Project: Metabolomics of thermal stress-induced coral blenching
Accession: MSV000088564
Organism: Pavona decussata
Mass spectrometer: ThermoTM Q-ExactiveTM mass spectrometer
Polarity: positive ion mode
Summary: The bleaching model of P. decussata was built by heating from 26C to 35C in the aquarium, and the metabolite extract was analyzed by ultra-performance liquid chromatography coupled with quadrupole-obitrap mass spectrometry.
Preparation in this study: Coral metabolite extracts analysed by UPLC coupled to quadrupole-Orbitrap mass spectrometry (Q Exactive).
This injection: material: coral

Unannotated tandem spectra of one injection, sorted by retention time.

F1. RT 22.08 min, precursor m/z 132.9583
strong (>30%): 105.004 119.019 123.014
medium (5-30%): 56.943 68.983 72.938 86.993 90.948 91.024 104.964 122.974
weak (<5%): 65.005 77.009 101.009 106.004 108.958 109.035 120.020 128.019

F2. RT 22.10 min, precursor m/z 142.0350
strong (>30%): 72.938 113.964 131.974
medium (5-30%): 56.943 84.960 90.948 100.025 105.004 108.958 118.035 128.019
weak (<5%): 55.935 86.993 113.019 119.019 123.014 127.035 136.953

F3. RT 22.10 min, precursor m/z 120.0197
strong (>30%): 88.953 91.055 105.004 106.004
medium (5-30%): 60.958 68.983 84.960 86.956 86.993 87.994 90.948 91.024 92.058 106.964 107.001 120.020
weak (<5%): 86.964 87.956 88.991 97.008 102.971 109.035

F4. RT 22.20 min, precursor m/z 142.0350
strong (>30%): 72.938 113.964 131.974
medium (5-30%): 56.943 84.960 90.948 100.025 105.004 108.959 118.035 128.019
weak (<5%): 55.935 86.993 113.019 118.943 119.019 123.014 127.035 136.953

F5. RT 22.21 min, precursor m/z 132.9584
strong (>30%): 86.993 105.004 119.019 123.014
medium (5-30%): 68.983 72.938 90.948 91.024 104.964 122.974
weak (<5%): 56.943 77.009 101.009 106.004 108.959 109.035 120.020 128.019

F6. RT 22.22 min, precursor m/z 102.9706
strong (>30%): 64.861
medium (5-30%): 50.001 52.012 58.133 61.355 63.361 64.858 69.869 72.847 81.005 86.399 93.397 97.633

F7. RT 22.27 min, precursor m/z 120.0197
strong (>30%): 88.953 91.055 105.004 106.004
medium (5-30%): 68.983 84.960 86.993 87.994 90.948 106.963 107.001 120.020
weak (<5%): 56.965 60.958 69.984 72.938 77.107 86.956 88.991 91.024 97.008 102.971

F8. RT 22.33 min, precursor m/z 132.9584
strong (>30%): 105.004 119.019 123.014
medium (5-30%): 68.983 72.938 86.993 90.948 91.024 104.964 122.974
weak (<5%): 56.943 77.009 101.009 106.004 108.959 109.035 118.968 120.020 128.019

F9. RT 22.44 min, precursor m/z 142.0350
strong (>30%): 72.938 113.964 131.974
medium (5-30%): 56.943 84.960 90.948 100.025 105.003 108.958 118.035 128.019
weak (<5%): 55.935 86.993 113.019 119.019 123.014 127.034 136.953

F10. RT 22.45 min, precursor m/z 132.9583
strong (>30%): 86.993 105.004 119.019 123.014
medium (5-30%): 56.943 68.983 72.938 90.948 91.024 104.964 122.974
weak (<5%): 77.009 101.008 106.004 108.958 109.035 120.020 128.019

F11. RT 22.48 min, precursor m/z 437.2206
strong (>30%): 317.179 335.189
medium (5-30%): 318.182 336.194 391.215
weak (<5%): 83.086 358.205 373.203 377.200

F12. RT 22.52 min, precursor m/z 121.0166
strong (>30%): 88.953 106.963 107.001
medium (5-30%): 56.965 60.958 84.960 88.990 93.070 97.008 102.971 104.948 106.004 111.023 121.016
weak (<5%): 75.946 87.957

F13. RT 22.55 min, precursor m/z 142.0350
strong (>30%): 72.938 113.964 131.974
medium (5-30%): 56.943 84.960 90.948 100.025 105.003 108.958 118.035 128.019
weak (<5%): 55.935 86.993 113.019 123.014 127.035 136.953

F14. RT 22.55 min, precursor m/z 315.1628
strong (>30%): 315.163
weak (<5%): 56.965 65.922

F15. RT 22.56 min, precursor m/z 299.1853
strong (>30%): 299.185
weak (<5%): 77.009 235.118

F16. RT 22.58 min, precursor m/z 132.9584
strong (>30%): 86.993 105.004 119.019 123.014
medium (5-30%): 68.983 72.938 90.948 91.024 104.964 122.974
weak (<5%): 56.943 77.009 101.009 106.004 108.958 109.035 118.968 120.020

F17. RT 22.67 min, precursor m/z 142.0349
strong (>30%): 72.938 90.948 113.964 131.974
medium (5-30%): 56.943 64.888 100.025 105.004 108.958 113.019 118.035 128.019
weak (<5%): 55.935 84.960 86.993 123.014 127.035 136.953

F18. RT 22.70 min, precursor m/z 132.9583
strong (>30%): 105.004 119.019 123.014
medium (5-30%): 68.983 72.938 86.993 90.948 91.024 104.964 122.974
weak (<5%): 56.943 77.009 101.009 106.004 108.959 109.035 120.020

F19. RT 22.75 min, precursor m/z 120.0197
strong (>30%): 86.993 88.953 91.055 105.004 106.004
medium (5-30%): 60.958 68.983 84.960 86.956 86.964 87.956 87.994 92.058 106.964 107.001 120.020
weak (<5%): 55.935 72.938 88.990 90.948 91.024 97.008

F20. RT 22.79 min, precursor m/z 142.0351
strong (>30%): 72.938 90.948 113.964 131.974
medium (5-30%): 56.943 84.960 100.025 105.004 108.959 118.035 128.019
weak (<5%): 55.935 86.993 113.019 119.019 123.014 127.035 136.953

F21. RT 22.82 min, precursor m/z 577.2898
strong (>30%): 177.007 293.054 531.284
medium (5-30%): 59.032 131.002 158.997 173.012 189.007 191.023 199.028 203.023 217.039 219.018 237.028 275.043 311.064 313.205 331.216 355.216 373.225 475.260 532.289

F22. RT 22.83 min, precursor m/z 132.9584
strong (>30%): 86.993 105.004 119.019 123.014
medium (5-30%): 68.983 72.938 90.948 91.024 104.964 122.974
weak (<5%): 56.943 77.009 101.009 106.004 108.959 109.035 120.020 128.020

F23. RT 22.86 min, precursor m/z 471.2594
strong (>30%): 351.217 369.228
medium (5-30%): 161.029 352.219 370.230 425.253
weak (<5%): 387.239 426.256 471.258

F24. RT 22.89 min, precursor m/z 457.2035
strong (>30%): 383.167
medium (5-30%): 72.938 381.152 384.170 457.205
weak (<5%): 55.935 81.070 90.948 108.958 146.975 149.005 175.021 178.979 189.036 192.995 213.021 227.052 267.083 335.145 379.134 382.170 383.116

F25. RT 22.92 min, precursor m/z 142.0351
strong (>30%): 72.938 113.964 131.974
medium (5-30%): 56.943 84.960 90.948 100.025 105.004 108.958 118.035 128.019
weak (<5%): 55.935 86.993 113.019 119.019 123.014 127.034 136.953

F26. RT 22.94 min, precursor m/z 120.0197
strong (>30%): 88.953 91.055 105.004
medium (5-30%): 68.983 84.960 86.993 87.994 106.004 106.963 107.001 120.020
weak (<5%): 58.998 60.958 70.980 72.937 86.956 86.964 87.956 90.948 92.058 97.008 102.971

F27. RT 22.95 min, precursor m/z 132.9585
strong (>30%): 86.993 105.003 119.019
medium (5-30%): 56.943 68.983 72.938 90.948 91.024 104.964 122.974 123.014
weak (<5%): 77.009 101.009 106.004 108.958 109.035 118.967 120.020

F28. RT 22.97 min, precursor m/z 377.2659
strong (>30%): 377.267
weak (<5%): 57.070 69.070 74.085 85.102 86.096 89.060 109.102 158.147 248.102 332.292

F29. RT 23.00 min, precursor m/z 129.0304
strong (>30%): 113.019 115.015
medium (5-30%): 69.070 116.972 127.035
weak (<5%): 55.055 57.070 72.938 73.065 83.086 88.953 99.004 100.025 105.003 111.117 113.964 117.980 118.968 129.030

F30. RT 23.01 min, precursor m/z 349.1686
strong (>30%): 84.960 349.169
medium (5-30%): 102.971 179.143
weak (<5%): 56.965 71.086 120.981 123.081 289.147 293.211 331.263

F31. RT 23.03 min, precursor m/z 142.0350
strong (>30%): 72.938 90.948 113.964 131.974
medium (5-30%): 56.943 84.960 100.025 105.004 108.959 118.035 128.019
weak (<5%): 55.935 86.993 113.019 118.943 123.014 127.035 136.953

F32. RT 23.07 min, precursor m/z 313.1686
strong (>30%): 285.174 303.184
medium (5-30%): 267.162 286.177 304.188

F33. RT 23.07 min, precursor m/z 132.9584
strong (>30%): 105.004 119.019 123.014
medium (5-30%): 68.983 72.938 86.993 90.948 91.024 104.964 108.958 122.974
weak (<5%): 56.943 77.009 101.009 106.004 109.035 118.968 120.020 128.019

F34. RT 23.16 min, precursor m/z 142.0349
strong (>30%): 72.938 90.948 113.964 131.974
medium (5-30%): 56.943 84.960 100.025 105.004 108.959 113.019 118.035 128.019
weak (<5%): 55.935 86.993 119.019 123.014 127.035 136.953

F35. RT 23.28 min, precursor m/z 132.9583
strong (>30%): 105.003 119.019 123.014
medium (5-30%): 68.983 72.938 86.993 90.948 91.024 104.964 122.974
weak (<5%): 56.943 77.009 101.009 106.004 108.958 109.035 120.020 128.019

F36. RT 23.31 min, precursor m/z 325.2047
strong (>30%): 311.189
medium (5-30%): 293.178 312.193
weak (<5%): 57.070 294.182 314.225 315.222

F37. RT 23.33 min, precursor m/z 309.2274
strong (>30%): 295.212 307.136
medium (5-30%): 257.083 262.894 277.200 278.205 296.215 305.120
weak (<5%): 57.070 67.055 72.937 95.086 116.964 131.947 179.052 189.059 236.880 243.068 255.066 282.882 295.185 303.104

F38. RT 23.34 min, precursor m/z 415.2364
strong (>30%): 313.205 331.216 415.236
medium (5-30%): 295.194 314.208 332.219 369.231 387.242
weak (<5%): 60.045 131.002 149.012 349.226 370.234 396.420

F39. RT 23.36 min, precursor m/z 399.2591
strong (>30%): 161.030 399.259
medium (5-30%): 162.031 179.040 333.249
weak (<5%): 133.035 143.019 313.274

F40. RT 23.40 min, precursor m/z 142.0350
strong (>30%): 72.938 90.948 113.964 131.974
medium (5-30%): 56.943 84.960 100.025 105.004 108.959 118.035 128.019
weak (<5%): 55.935 86.993 113.019 119.019 123.014 127.035 136.953

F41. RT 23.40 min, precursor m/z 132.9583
strong (>30%): 105.004 119.019 123.014
medium (5-30%): 68.983 72.938 86.993 90.948 91.024 104.964 122.974
weak (<5%): 56.943 77.009 101.009 106.004 108.958 109.035 118.967 120.020 128.019

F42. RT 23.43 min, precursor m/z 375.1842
strong (>30%): 84.960 375.184
medium (5-30%): 102.971
weak (<5%): 56.965 69.070 120.981 315.164 329.179

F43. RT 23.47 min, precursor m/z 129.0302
strong (>30%): 113.019 115.015
medium (5-30%): 69.070 127.035
weak (<5%): 55.055 57.070 83.086 99.003 116.972 118.968 129.031

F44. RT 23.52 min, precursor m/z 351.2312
strong (>30%): 60.045 61.040 71.086 77.009 81.070 93.070 95.019 211.081 229.092
medium (5-30%): 133.101

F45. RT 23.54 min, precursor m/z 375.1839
strong (>30%): 375.184
medium (5-30%): 84.960 102.970
weak (<5%): 56.965 57.070 65.922 65.926 69.070 83.086 95.086 109.101 120.981 123.117 197.133 209.133 223.149 249.164 250.171 251.179 265.255 315.163 339.290

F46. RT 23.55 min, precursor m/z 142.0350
strong (>30%): 72.938 113.964 131.974
medium (5-30%): 56.943 84.960 90.948 100.025 105.004 108.959 118.035 128.019
weak (<5%): 55.935 86.993 113.019 119.019 123.014 127.035 136.953

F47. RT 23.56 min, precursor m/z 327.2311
strong (>30%): 57.070 67.095 71.086 77.009 89.060 95.019 98.984 313.203

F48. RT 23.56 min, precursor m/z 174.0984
strong (>30%): 113.964 131.974 159.969
medium (5-30%): 72.938 84.960 90.948 132.959 141.959 163.977
weak (<5%): 56.943 56.965 91.054 102.971 104.963 105.070 108.959 119.951 120.981 122.974 131.085 132.976 148.977

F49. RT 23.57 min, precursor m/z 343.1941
strong (>30%): 343.194
weak (<5%): 56.965 65.096 211.065

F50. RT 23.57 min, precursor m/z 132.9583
strong (>30%): 86.993 105.004 119.019 123.014
medium (5-30%): 56.943 68.983 72.938 90.948 91.024 104.964 108.959 122.974
weak (<5%): 77.009 101.009 106.004 109.035 118.967 120.020 128.019

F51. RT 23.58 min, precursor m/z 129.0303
strong (>30%): 113.019 115.015
medium (5-30%): 55.055 69.070 127.035
weak (<5%): 59.050 59.931 73.065 83.086 88.953 99.004 100.025 105.004 113.964 116.972 118.968 129.030

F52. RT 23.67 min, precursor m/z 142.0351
strong (>30%): 72.938 113.964 131.974
medium (5-30%): 56.943 84.960 90.948 100.025 105.004 108.959 118.035 128.019
weak (<5%): 55.935 86.993 102.970 113.019 123.014 127.035 136.953

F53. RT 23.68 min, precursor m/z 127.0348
strong (>30%): 84.960 113.019
medium (5-30%): 56.965 57.935 99.004 102.971 105.004 113.964 116.972 120.981 127.035
weak (<5%): 67.055 72.938 81.070 85.065 85.963 97.008 100.025 109.065 109.102 111.024 117.040

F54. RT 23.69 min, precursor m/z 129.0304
strong (>30%): 113.019 115.015
medium (5-30%): 69.070 116.972 127.035
weak (<5%): 55.055 59.931 72.937 83.086 88.953 99.003 100.025 105.004 113.964 114.957 117.980 118.967 129.030

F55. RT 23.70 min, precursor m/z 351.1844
strong (>30%): 84.960 351.184
medium (5-30%): 102.971 319.194 337.205
weak (<5%): 56.965 120.981 223.136 322.230 323.226 337.166 338.209

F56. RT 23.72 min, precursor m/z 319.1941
strong (>30%): 319.195
weak (<5%): 56.965 66.897 71.085 82.005 84.959 110.976 256.264

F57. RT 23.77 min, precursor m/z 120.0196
strong (>30%): 88.953 91.055 105.004 106.004
medium (5-30%): 68.983 84.960 86.993 87.994 106.963 107.001 120.020
weak (<5%): 55.935 60.958 69.983 71.930 86.956 86.964 87.956 90.948 91.024 92.058 109.035

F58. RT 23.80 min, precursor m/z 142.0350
strong (>30%): 72.938 113.964 131.974
medium (5-30%): 56.943 84.960 90.948 100.025 105.003 108.958 118.035 128.019
weak (<5%): 55.935 86.993 102.971 113.019 119.019 123.014 127.035 136.953

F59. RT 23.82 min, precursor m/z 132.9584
strong (>30%): 86.993 105.004 119.019
medium (5-30%): 68.983 72.938 90.948 91.024 104.964 122.974 123.014
weak (<5%): 56.943 101.009 106.004 108.959 109.035 120.020

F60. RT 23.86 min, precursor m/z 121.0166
strong (>30%): 88.953 106.964 107.001
medium (5-30%): 60.958 84.960 88.991 93.070 97.008 102.971 104.949 106.004 111.024 121.017
weak (<5%): 57.936 70.980 93.956 105.004
